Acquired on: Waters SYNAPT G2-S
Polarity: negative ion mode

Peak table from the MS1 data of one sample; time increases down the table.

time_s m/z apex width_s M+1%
663 651.367 6.7e2 17 -
663 851.560 5.0e2 12 -
664 474.316 1.4e3 12 -
664 870.530 1.3e3 12 -
664 745.410 1.3e3 34 -
664 899.513 1.3e3 7 -
664 441.219 1.2e3 15 -
664 892.473 1.1e3 9 -
664 474.182 9.9e2 10 -
664 474.337 9.2e2 7 -
664 907.528 8.5e2 26 -
664 952.543 5.9e2 5 -
664 716.413 4.5e2 9 -
664 922.492 4.1e2 11 -
665 795.509 1.3e3 14 44
665 733.489 1.0e3 12 -
665 891.502 6.4e2 10 -
665 509.332 6.0e2 7 -
665 774.416 5.2e2 7 -
666 578.239 2.4e3 4 -
666 474.192 7.4e2 15 -
666 474.070 6.7e2 7 -
666 861.491 5.0e2 5 -
667 652.381 1.1e3 10 -
667 474.205 8.4e2 18 -
667 477.299 8.0e2 7 -
667 581.363 6.6e2 16 -
668 337.310 1.7e3 10 -
668 912.484 1.1e3 46 -
668 333.246 1.1e3 41 -
668 825.455 5.3e2 12 -
668 874.585 4.9e2 6 -
669 858.613 1.2e3 46 -
669 880.501 1.2e3 9 -
669 846.539 6.8e2 11 -
670 311.296 2.8e3 8 -
670 796.580 1.9e3 86 -
670 900.566 1.6e3 41 -
670 833.606 1.1e3 16 -
670 798.419 9.9e2 20 -
670 788.622 8.6e2 38 -
670 894.471 7.3e2 13 -
670 862.504 7.0e2 30 -
670 798.653 6.2e2 19 -
672 688.381 3.4e3 8 44
672 872.533 2.4e3 18 -
672 840.447 2.1e3 17 -
672 620.356 1.6e3 9 -
672 863.433 1.6e3 50 -
672 778.559 1.5e3 38 -
672 876.484 1.5e3 18 -
672 757.499 1.2e3 34 -
672 812.434 1.1e3 48 -
672 771.635 1.0e3 32 -
672 851.561 9.2e2 28 -
672 850.520 8.8e2 23 -
672 761.463 8.5e2 14 -
672 782.536 7.9e2 12 -
672 281.249 7.8e2 22 -
672 760.405 7.7e2 10 -
672 718.536 6.9e2 37 -
673 842.462 3.4e3 27 -
673 805.503 1.6e3 11 -
673 640.291 1.6e3 6 -
673 892.475 1.5e3 22 -
673 844.517 1.4e3 15 -
673 674.365 1.1e3 12 -
673 678.396 7.3e2 24 -
673 767.483 5.8e2 20 -
673 844.561 5.6e2 29 -
674 856.499 2.2e3 63 -
674 850.465 2.1e3 22 58
674 881.490 1.5e3 23 -
674 848.540 1.2e3 23 -
674 779.490 1.1e3 19 -
674 698.555 8.3e2 11 -
674 856.462 7.8e2 17 -
674 772.587 7.7e2 11 -
674 889.449 6.8e2 40 -
674 849.503 4.3e2 8 -
675 874.560 3.6e3 18 63
675 899.562 2.8e3 45 -
675 840.459 2.5e3 7 -
675 634.371 2.4e3 19 38
675 719.464 2.2e3 18 46
675 564.330 2.1e3 5 -
675 896.491 2.1e3 19 -
675 837.542 2.0e3 14 65
675 671.464 1.9e3 27 -
675 759.516 1.2e3 14 -
675 887.553 1.1e3 8 -
675 820.551 1.1e3 17 -
675 608.391 1.1e3 22 -
675 798.416 1.0e3 44 60
675 816.529 9.5e2 13 -
675 810.490 9.1e2 13 -
675 743.487 8.9e2 29 -
675 914.496 8.6e2 12 -
675 802.489 8.5e2 26 -
675 676.380 8.3e2 41 -
